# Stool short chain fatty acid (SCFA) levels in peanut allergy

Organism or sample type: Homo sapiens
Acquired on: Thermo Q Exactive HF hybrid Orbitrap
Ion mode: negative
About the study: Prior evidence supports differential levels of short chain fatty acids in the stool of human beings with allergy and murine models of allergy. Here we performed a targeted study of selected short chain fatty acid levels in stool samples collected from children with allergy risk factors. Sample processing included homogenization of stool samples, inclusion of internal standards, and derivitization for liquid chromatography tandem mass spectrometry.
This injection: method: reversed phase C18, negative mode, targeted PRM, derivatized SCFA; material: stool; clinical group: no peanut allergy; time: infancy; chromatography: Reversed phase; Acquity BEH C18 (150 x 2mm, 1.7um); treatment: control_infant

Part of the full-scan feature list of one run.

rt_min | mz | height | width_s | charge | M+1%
4.05 | 474.835 | 2.6e4 | 4 | - | -
4.05 | 388.801 | 2.1e4 | 5 | - | -
4.05 | 188.887 | 1.8e4 | 17 | - | -
4.05 | 357.839 | 1.8e4 | 5 | - | -
4.05 | 195.907 | 1.2e4 | 3 | - | -
4.06 | 307.875 | 3.4e4 | 3 | - | -
4.06 | 325.844 | 3.2e4 | 3 | - | -
4.06 | 194.905 | 3.2e4 | 3 | - | -
4.06 | 379.821 | 3.2e4 | 4 | - | -
4.06 | 220.849 | 3.2e4 | 3 | - | -
4.06 | 259.856 | 3.1e4 | 3 | - | -
4.06 | 378.779 | 3.0e4 | 3 | - | -
4.06 | 294.831 | 2.9e4 | 3 | - | -
4.06 | 217.854 | 2.9e4 | 3 | - | -
4.06 | 310.865 | 2.9e4 | 4 | - | -
4.06 | 233.856 | 2.9e4 | 3 | - | -
4.06 | 171.931 | 2.8e4 | 3 | - | -
4.06 | 397.826 | 2.8e4 | 3 | - | -
4.06 | 201.906 | 2.7e4 | 5 | - | -
4.06 | 258.857 | 2.6e4 | 3 | - | -
4.06 | 354.829 | 2.6e4 | 3 | - | -
4.06 | 163.941 | 2.5e4 | 19 | - | -
4.06 | 300.919 | 2.5e4 | 8 | - | -
4.06 | 286.842 | 2.5e4 | 3 | - | -
4.06 | 251.822 | 2.4e4 | 3 | - | -
4.06 | 236.878 | 2.4e4 | 4 | - | -
4.06 | 446.767 | 2.3e4 | 3 | - | -
4.06 | 334.843 | 2.2e4 | 3 | - | -
4.06 | 266.855 | 2.1e4 | 3 | - | -
4.06 | 348.813 | 2.1e4 | 4 | - | -
4.06 | 455.787 | 2.0e4 | 3 | - | -
4.06 | 200.880 | 2.0e4 | 6 | - | -
4.06 | 290.873 | 2.0e4 | 2 | - | -
4.06 | 195.924 | 1.9e4 | 9 | - | -
4.06 | 373.849 | 1.9e4 | 4 | - | -
4.06 | 375.863 | 1.9e4 | 3 | - | -
4.06 | 171.946 | 1.8e4 | 6 | - | -
4.06 | 249.942 | 1.8e4 | 7 | - | -
4.06 | 189.851 | 1.7e4 | 3 | - | -
4.06 | 408.842 | 1.6e4 | 3 | - | -
4.06 | 211.914 | 1.6e4 | 13 | - | -
4.06 | 161.913 | 1.6e4 | 4 | - | -
4.06 | 419.856 | 1.5e4 | 5 | - | -
4.06 | 312.859 | 1.5e4 | 5 | - | -
4.06 | 455.822 | 1.5e4 | 10 | - | -
4.06 | 172.929 | 1.3e4 | 18 | - | -
4.06 | 274.886 | 1.3e4 | 3 | - | -
4.06 | 224.861 | 1.3e4 | 2 | - | -
4.06 | 229.952 | 1.3e4 | 11 | - | -
4.06 | 358.820 | 1.2e4 | 6 | - | -
4.06 | 255.862 | 1.2e4 | 2 | - | -
4.07 | 320.891 | 3.5e4 | 5 | - | -
4.07 | 379.840 | 3.2e4 | 8 | - | -
4.07 | 271.925 | 2.9e4 | 8 | - | -
4.07 | 182.921 | 2.2e4 | 4 | - | -
4.07 | 150.934 | 2.0e4 | 8 | - | -
4.07 | 325.868 | 1.9e4 | 4 | - | -
4.07 | 176.884 | 1.6e4 | 4 | - | -
4.07 | 190.976 | 1.5e4 | 3 | - | -
4.07 | 183.913 | 1.4e4 | 17 | - | -
4.07 | 226.900 | 1.2e4 | 6 | - | -
4.07 | 351.868 | 1.2e4 | 4 | - | -
4.07 | 308.858 | 9.4e3 | 3 | - | -
4.08 | 273.919 | 3.0e4 | 37 | - | -
4.08 | 265.911 | 2.9e4 | 23 | - | -
4.08 | 152.925 | 2.6e4 | 14 | - | -
4.08 | 268.869 | 2.6e4 | 5 | - | -
4.08 | 357.858 | 2.3e4 | 8 | - | -
4.08 | 235.992 | 2.2e4 | 3 | - | -
4.08 | 237.888 | 2.2e4 | 9 | - | -
4.08 | 447.828 | 2.1e4 | 5 | - | -
4.08 | 439.815 | 1.7e4 | 8 | - | -
4.08 | 161.893 | 1.7e4 | 6 | - | -
4.08 | 303.897 | 1.5e4 | 6 | - | -
4.08 | 253.904 | 1.5e4 | 3 | - | -
4.08 | 382.862 | 1.3e4 | 4 | - | -
4.08 | 319.810 | 1.3e4 | 3 | - | -
4.08 | 248.922 | 1.3e4 | 10 | - | -
4.08 | 476.836 | 1.1e4 | 3 | - | -
4.08 | 313.850 | 1.1e4 | 4 | - | -
4.08 | 177.940 | 9.9e3 | 23 | - | -
4.08 | 159.946 | 9.8e3 | 5 | - | -
4.08 | 181.931 | 3.6e4 | 25 | - | -
4.08 | 367.907 | 3.2e4 | 14 | - | -
4.08 | 190.888 | 2.3e4 | 37 | - | -
4.08 | 423.850 | 2.2e4 | 6 | - | -
4.08 | 306.860 | 2.1e4 | 7 | - | -
4.08 | 274.859 | 1.8e4 | 8 | - | -
4.08 | 410.843 | 1.8e4 | 6 | - | -
4.08 | 408.848 | 1.7e4 | 6 | - | -
4.08 | 297.925 | 1.6e4 | 8 | - | -
4.08 | 326.855 | 1.4e4 | 20 | - | -
4.08 | 367.816 | 1.3e4 | 6 | - | -
4.08 | 460.858 | 1.2e4 | 20 | - | -
4.08 | 201.942 | 1.2e4 | 6 | - | -
4.08 | 398.842 | 1.1e4 | 2 | - | -
4.08 | 465.825 | 9.7e3 | 7 | - | -
4.09 | 307.891 | 3.1e4 | 49 | - | -
4.09 | 261.893 | 2.4e4 | 12 | - | -
4.09 | 198.885 | 2.3e4 | 12 | - | -
4.09 | 184.895 | 1.9e4 | 12 | - | -
4.09 | 199.921 | 1.8e4 | 13 | - | -
4.09 | 492.806 | 1.7e4 | 11 | - | -
4.09 | 198.921 | 1.7e4 | 6 | - | -
4.09 | 164.895 | 1.6e4 | 12 | - | -
4.09 | 213.887 | 1.5e4 | 9 | - | -
4.09 | 401.883 | 1.5e4 | 10 | - | -
4.09 | 451.809 | 1.2e4 | 4 | - | -
4.09 | 267.909 | 1.2e4 | 18 | - | -
4.09 | 314.851 | 1.2e4 | 3 | - | -
4.09 | 154.923 | 1.1e4 | 3 | - | -
4.09 | 157.931 | 1.1e4 | 7 | - | -
4.09 | 333.895 | 3.0e4 | 9 | - | -
4.09 | 157.862 | 2.5e4 | 10 | - | -
4.09 | 464.879 | 2.2e4 | 15 | - | -
4.09 | 387.834 | 2.1e4 | 6 | - | -
4.09 | 213.873 | 1.8e4 | 15 | - | -
4.09 | 315.864 | 1.7e4 | 33 | - | -
4.09 | 262.921 | 1.1e4 | 4 | - | -
4.10 | 264.910 | 3.1e4 | 13 | - | -
4.10 | 420.860 | 2.7e4 | 22 | - | -
4.10 | 158.892 | 1.6e4 | 13 | - | -
4.10 | 407.900 | 1.1e4 | 5 | - | -
4.10 | 279.902 | 9.8e3 | 3 | - | -
4.10 | 186.888 | 8.9e3 | 3 | - | -
4.10 | 346.867 | 8.3e3 | 2 | - | -
4.10 | 263.890 | 2.3e4 | 8 | - | -
4.10 | 186.892 | 1.1e4 | 1 | - | -
4.10 | 237.898 | 9.9e3 | 5 | - | -
4.10 | 469.870 | 9.2e3 | 4 | - | -
4.11 | 283.914 | 2.9e4 | 53 | - | -
4.11 | 458.863 | 2.9e4 | 15 | - | -
4.11 | 235.861 | 2.6e4 | 7 | - | -
4.11 | 292.909 | 2.6e4 | 33 | - | -
4.11 | 369.906 | 2.4e4 | 56 | - | -
4.11 | 266.873 | 1.9e4 | 7 | - | -
4.11 | 277.907 | 1.9e4 | 14 | - | -
4.11 | 484.835 | 1.7e4 | 8 | - | -
4.11 | 482.812 | 1.7e4 | 16 | - | -
4.11 | 353.857 | 1.6e4 | 9 | - | -
4.11 | 159.859 | 1.5e4 | 10 | - | -
4.11 | 301.824 | 9.9e3 | 4 | - | -
4.11 | 478.818 | 9.6e3 | 3 | - | -
4.11 | 366.870 | 3.0e4 | 12 | - | -
4.11 | 279.955 | 2.5e4 | 44 | - | -
4.11 | 204.937 | 2.5e4 | 8 | - | -
4.11 | 235.962 | 2.3e4 | 28 | - | -
4.11 | 325.907 | 1.9e4 | 14 | - | -
4.11 | 252.883 | 1.9e4 | 14 | - | -
4.11 | 349.902 | 1.7e4 | 10 | - | -
4.11 | 309.880 | 1.7e4 | 8 | - | -
4.11 | 223.902 | 1.5e4 | 9 | - | -
4.11 | 319.890 | 1.5e4 | 16 | - | -
4.11 | 184.889 | 1.4e4 | 41 | - | -
4.11 | 179.902 | 1.3e4 | 17 | - | -
4.11 | 249.919 | 1.2e4 | 25 | - | -
4.11 | 295.906 | 1.2e4 | 14 | - | -
4.11 | 384.858 | 1.1e4 | 4 | - | -
4.11 | 180.929 | 1.0e4 | 4 | - | -
4.11 | 219.845 | 9.0e3 | 3 | - | -
4.11 | 209.929 | 7.9e3 | 6 | - | -
4.11 | 354.858 | 7.7e3 | 1 | - | -
4.11 | 218.970 | 7.2e3 | 3 | - | -
4.12 | 189.870 | 3.4e4 | 16 | - | -
4.12 | 392.870 | 2.7e4 | 12 | - | -
4.12 | 435.895 | 1.4e4 | 8 | - | -
4.12 | 288.915 | 1.2e4 | 2 | - | -
4.12 | 327.897 | 1.2e4 | 3 | - | -
4.12 | 374.847 | 8.3e3 | 4 | - | -
4.12 | 488.848 | 7.9e3 | 2 | - | -
4.12 | 254.942 | 7.2e3 | 2 | - | -
4.12 | 267.887 | 1.3e4 | 21 | - | -
4.12 | 234.934 | 1.2e4 | 16 | - | -
4.12 | 192.890 | 9.8e3 | 27 | - | -
4.12 | 352.872 | 3.6e4 | 25 | - | -
4.12 | 398.887 | 3.0e4 | 14 | - | -
4.12 | 318.875 | 2.4e4 | 19 | - | -
4.12 | 277.877 | 2.3e4 | 39 | - | -
4.12 | 229.874 | 2.0e4 | 39 | - | -
4.12 | 184.897 | 1.6e4 | 14 | - | -
4.12 | 383.852 | 9.9e3 | 10 | - | -
4.12 | 354.896 | 9.8e3 | 6 | - | -
4.13 | 443.866 | 3.6e4 | 79 | - | -
4.13 | 345.902 | 2.9e4 | 67 | - | -
4.13 | 219.862 | 2.4e4 | 16 | - | -
4.13 | 282.950 | 2.3e4 | 59 | - | -
4.13 | 242.875 | 9.7e3 | 3 | - | -
4.13 | 239.015 | 8.3e3 | 2 | - | -
4.13 | 178.994 | 7.5e3 | 3 | - | -
4.13 | 224.921 | 3.4e4 | 30 | - | -
4.13 | 332.897 | 1.3e4 | 10 | - | -
4.13 | 192.971 | 9.7e3 | 1 | - | -
4.13 | 233.999 | 9.5e3 | 3 | - | -
4.14 | 327.974 | 3.3e4 | 62 | - | -
4.14 | 286.908 | 2.7e4 | 44 | - | -
4.14 | 325.863 | 1.3e4 | 26 | - | -
4.14 | 398.842 | 1.0e4 | 1 | - | -
4.14 | 211.908 | 9.6e3 | 6 | - | -
4.14 | 389.892 | 1.1e4 | 2 | - | -
4.14 | 466.875 | 9.4e3 | 4 | - | -
4.14 | 380.846 | 6.4e3 | 2 | - | -
4.15 | 399.920 | 2.7e4 | 68 | - | -
4.15 | 235.990 | 2.3e4 | 11 | - | -
4.15 | 321.943 | 2.3e4 | 18 | - | -
4.15 | 277.914 | 1.9e4 | 24 | - | -
4.15 | 269.906 | 1.8e4 | 22 | - | -
4.15 | 255.822 | 1.8e4 | 13 | - | -
4.15 | 291.865 | 1.7e4 | 29 | - | -
4.15 | 388.892 | 1.7e4 | 36 | - | -
4.15 | 386.863 | 1.4e4 | 15 | - | -
4.15 | 226.900 | 1.1e4 | 6 | - | -
4.15 | 316.907 | 9.9e3 | 5 | - | -
4.15 | 254.880 | 8.5e3 | 5 | - | -
4.15 | 214.107 | 7.7e3 | 4 | - | -
4.15 | 181.937 | 1.6e4 | 41 | - | -
4.15 | 495.847 | 1.3e4 | 29 | - | -
4.15 | 283.930 | 1.3e4 | 28 | - | -
4.15 | 355.894 | 1.2e4 | 24 | - | -
4.15 | 228.960 | 1.1e4 | 15 | - | -
4.15 | 160.935 | 9.2e3 | 2 | - | -
4.15 | 326.880 | 9.0e3 | 9 | - | -
4.15 | 192.976 | 6.8e3 | 4 | - | -
4.15 | 287.906 | 1.9e4 | 44 | - | -
4.16 | 299.991 | 2.1e4 | 5 | - | -
4.16 | 282.954 | 2.1e4 | 28 | - | -
4.16 | 377.858 | 1.4e4 | 27 | - | -
4.16 | 195.907 | 1.1e4 | 6 | - | -
4.16 | 162.838 | 9.1e3 | 2 | - | -
4.16 | 248.900 | 3.5e4 | 110 | - | -
4.16 | 241.892 | 3.0e4 | 41 | - | -
4.16 | 411.894 | 2.3e4 | 26 | - | -
4.16 | 405.876 | 1.9e4 | 26 | - | -
4.16 | 225.916 | 1.7e4 | 11 | - | -
4.16 | 207.984 | 1.6e4 | 14 | - | -
4.16 | 429.860 | 1.5e4 | 34 | - | -
4.16 | 415.867 | 1.3e4 | 34 | - | -
4.16 | 423.844 | 9.7e3 | 3 | - | -
4.16 | 341.906 | 9.3e3 | 3 | - | -
4.16 | 169.833 | 8.8e3 | 2 | - | -
4.16 | 230.887 | 7.4e3 | 3 | - | -
4.17 | 273.924 | 1.8e4 | 27 | - | -
4.17 | 301.031 | 1.1e4 | 31 | - | -
4.17 | 192.971 | 8.7e3 | 3 | - | -
4.17 | 266.910 | 7.9e3 | 2 | - | -
4.18 | 202.961 | 1.2e4 | 19 | - | -
4.18 | 190.949 | 1.0e4 | 14 | - | -
4.18 | 303.897 | 8.4e3 | 4 | - | -
4.18 | 337.889 | 3.3e4 | 26 | - | -
4.18 | 403.879 | 2.1e4 | 57 | - | -
4.18 | 365.889 | 2.0e4 | 8 | - | -
4.18 | 257.819 | 1.7e4 | 15 | - | -
4.18 | 276.922 | 1.6e4 | 16 | - | -
4.18 | 303.950 | 1.4e4 | 26 | - | -
4.18 | 281.855 | 1.1e4 | 14 | - | -
4.18 | 184.025 | 8.0e3 | 2 | - | -
4.19 | 237.925 | 1.3e4 | 32 | - | -
4.19 | 199.002 | 1.0e4 | 38 | - | -
4.19 | 174.915 | 1.9e4 | 4 | - | -
4.19 | 373.906 | 1.4e4 | 37 | - | -
4.19 | 167.836 | 1.1e4 | 16 | - | -
4.19 | 218.970 | 9.3e3 | 22 | - | -
4.19 | 187.097 | 8.6e3 | 5 | - | -
4.19 | 223.918 | 8.1e3 | 4 | - | -
4.19 | 194.988 | 7.6e3 | 2 | - | -
4.19 | 387.877 | 7.3e3 | 5 | - | -
4.19 | 265.890 | 3.5e4 | 45 | - | -
4.19 | 207.879 | 1.2e4 | 3 | - | -
4.19 | 312.859 | 1.1e4 | 7 | - | -
4.19 | 355.856 | 1.1e4 | 30 | - | -
4.19 | 186.892 | 1.1e4 | 7 | - | -
4.19 | 182.945 | 8.3e3 | 4 | - | -
4.19 | 236.955 | 8.1e3 | 2 | - | -
4.19 | 297.828 | 7.5e3 | 1 | - | -
4.20 | 267.848 | 1.8e4 | 31 | - | -
4.20 | 237.908 | 9.3e3 | 33 | - | -
4.20 | 374.847 | 6.8e3 | 1 | - | -
4.20 | 437.849 | 2.5e4 | 24 | - | -
4.20 | 369.861 | 2.1e4 | 52 | - | -
4.20 | 316.888 | 2.0e4 | 85 | - | -
4.20 | 188.907 | 1.8e4 | 78 | - | -
4.20 | 320.871 | 1.5e4 | 22 | - | -
4.21 | 259.910 | 2.8e4 | 33 | - | -
4.21 | 166.014 | 1.4e4 | 6 | - | -
4.21 | 489.830 | 1.3e4 | 31 | - | -
4.21 | 421.843 | 1.3e4 | 25 | - | -
4.21 | 158.014 | 1.0e4 | 4 | - | -
4.21 | 489.872 | 9.4e3 | 8 | - | -
4.21 | 240.903 | 9.1e3 | 2 | - | -
4.21 | 244.888 | 7.5e3 | 3 | - | -
4.21 | 303.932 | 1.0e4 | 5 | - | -
4.21 | 312.936 | 8.0e3 | 9 | - | -
4.22 | 302.899 | 2.9e4 | 100 | - | -
4.22 | 223.902 | 1.6e4 | 2 | - | -
4.22 | 283.947 | 1.4e4 | 46 | - | -
4.22 | 154.923 | 1.1e4 | 10 | - | -
4.22 | 288.915 | 8.9e3 | 4 | - | -
4.22 | 266.910 | 5.9e3 | 2 | - | -
4.22 | 172.941 | 3.1e4 | 61 | - | -
4.22 | 247.963 | 1.8e4 | 37 | - | -
4.22 | 339.885 | 1.4e4 | 48 | - | -
4.22 | 407.873 | 1.2e4 | 35 | - | -
4.22 | 341.866 | 9.5e3 | 5 | - | -
4.22 | 198.921 | 8.9e3 | 2 | - | -
4.22 | 300.932 | 8.5e3 | 59 | - | -
4.23 | 169.833 | 8.7e3 | 5 | - | -
4.23 | 189.053 | 8.2e3 | 4 | - | -
4.23 | 333.878 | 7.1e3 | 5 | - | -
4.23 | 287.919 | 7.1e3 | 3 | - | -
4.23 | 219.845 | 6.1e3 | 3 | - | -
4.24 | 192.971 | 8.8e3 | 3 | - | -
4.24 | 174.926 | 8.8e3 | 3 | - | -
4.24 | 414.829 | 7.1e3 | 2 | - | -
4.24 | 292.987 | 2.3e4 | 82 | - | -
4.24 | 201.906 | 9.4e3 | 2 | - | -
4.24 | 435.895 | 8.6e3 | 2 | - | -
4.24 | 342.948 | 6.4e3 | 3 | - | -
4.24 | 262.921 | 6.2e3 | 3 | - | -
4.25 | 232.945 | 3.2e4 | 67 | - | -
4.25 | 319.116 | 1.1e4 | 3 | - | -
4.25 | 389.892 | 9.0e3 | 60 | - | -
4.25 | 243.011 | 7.2e3 | 9 | - | -
4.25 | 466.875 | 6.3e3 | 3 | - | -
4.25 | 236.912 | 1.1e4 | 27 | - | -
4.25 | 244.940 | 9.1e3 | 2 | - | -
4.25 | 299.841 | 7.2e3 | 3 | - | -
4.25 | 384.876 | 6.8e3 | 3 | - | -
4.25 | 169.086 | 6.2e3 | 6 | - | -
4.26 | 209.929 | 9.0e3 | 6 | - | -
4.26 | 223.902 | 1.7e4 | 36 | - | -
4.26 | 363.889 | 8.4e3 | 3 | - | -
4.26 | 354.897 | 8.4e3 | 3 | - | -
4.26 | 215.926 | 8.1e3 | 2 | - | -
4.26 | 484.835 | 7.7e3 | 3 | - | -
4.26 | 255.922 | 7.0e3 | 3 | - | -
4.26 | 150.916 | 5.9e3 | 3 | - | -
4.27 | 178.994 | 8.7e3 | 43 | - | -
4.27 | 341.906 | 8.0e3 | 6 | - | -
4.27 | 240.903 | 7.3e3 | 2 | - | -
4.27 | 197.043 | 6.8e3 | 2 | - | -
4.27 | 286.913 | 1.4e4 | 35 | - | -
4.27 | 172.982 | 1.4e4 | 56 | - | -
4.27 | 228.994 | 8.5e3 | 22 | - | -
4.27 | 303.938 | 7.7e3 | 2 | - | -
4.27 | 279.902 | 6.4e3 | 3 | - | -
4.27 | 255.951 | 2.5e4 | 36 | - | -
4.27 | 163.039 | 9.1e3 | 20 | - | -
4.27 | 254.880 | 6.7e3 | 2 | - | -
4.27 | 336.891 | 6.6e3 | 3 | - | -
4.28 | 198.079 | 6.5e3 | 1 | - | -
4.28 | 229.952 | 6.4e3 | 2 | - | -
4.28 | 359.853 | 1.3e4 | 24 | - | -
4.28 | 194.988 | 1.1e4 | 40 | - | -
4.28 | 223.918 | 7.4e3 | 2 | - | -
4.29 | 345.865 | 9.3e3 | 30 | - | -
4.29 | 271.902 | 8.0e3 | 3 | - | -
4.29 | 185.043 | 7.7e3 | 2 | - | -
4.29 | 182.945 | 7.2e3 | 4 | - | -
4.29 | 312.859 | 7.1e3 | 3 | - | -
4.29 | 293.885 | 2.7e4 | 51 | - | -
4.29 | 219.931 | 1.9e4 | 43 | - | -
4.29 | 173.118 | 1.2e4 | 26 | - | -
4.29 | 181.017 | 6.7e3 | 2 | - | -
4.29 | 231.854 | 6.7e3 | 2 | - | -
4.29 | 222.919 | 5.7e3 | 2 | - | -
4.30 | 204.966 | 1.7e4 | 59 | - | -
4.30 | 235.992 | 1.2e4 | 6 | - | -
4.30 | 438.874 | 7.8e3 | 3 | - | -
4.30 | 207.986 | 7.4e3 | 3 | - | -
4.30 | 211.908 | 7.2e3 | 7 | - | -
4.30 | 207.878 | 1.4e4 | 11 | - | -
4.30 | 354.897 | 1.1e4 | 3 | - | -
4.30 | 153.932 | 8.1e3 | 3 | - | -
4.30 | 172.867 | 7.6e3 | 8 | - | -
4.30 | 395.962 | 7.4e3 | 2 | - | -
4.30 | 288.915 | 7.2e3 | 3 | - | -
4.30 | 433.837 | 7.0e3 | 2 | - | -
4.30 | 278.971 | 6.6e3 | 4 | - | -
4.30 | 344.979 | 6.3e3 | 2 | - | -
4.31 | 174.001 | 1.2e4 | 45 | - | -
4.31 | 401.883 | 1.0e4 | 3 | - | -
4.31 | 356.941 | 6.4e3 | 4 | - | -
4.31 | 262.921 | 6.2e3 | 3 | - | -
4.31 | 207.919 | 1.3e4 | 3 | - | -
4.31 | 199.939 | 1.2e4 | 39 | - | -
4.31 | 301.935 | 2.5e4 | 32 | - | -
4.31 | 321.904 | 1.9e4 | 45 | - | -
4.31 | 353.857 | 1.2e4 | 3 | - | -
4.31 | 222.962 | 8.1e3 | 8 | - | -
4.31 | 312.084 | 7.8e3 | 5 | - | -
4.31 | 456.879 | 7.7e3 | 2 | - | -
4.31 | 299.841 | 7.4e3 | 2 | - | -
4.31 | 305.861 | 6.4e3 | 2 | - | -
4.32 | 166.014 | 1.2e4 | 6 | - | -
4.32 | 166.943 | 1.0e4 | 68 | - | -
4.32 | 255.918 | 7.4e3 | 4 | - | -
4.32 | 329.908 | 7.2e3 | 9 | - | -
4.32 | 297.920 | 6.4e3 | 3 | - | -
4.32 | 365.903 | 6.2e3 | 3 | - | -
4.32 | 151.039 | 9.5e3 | 9 | - | -
4.32 | 216.909 | 7.9e3 | 2 | - | -
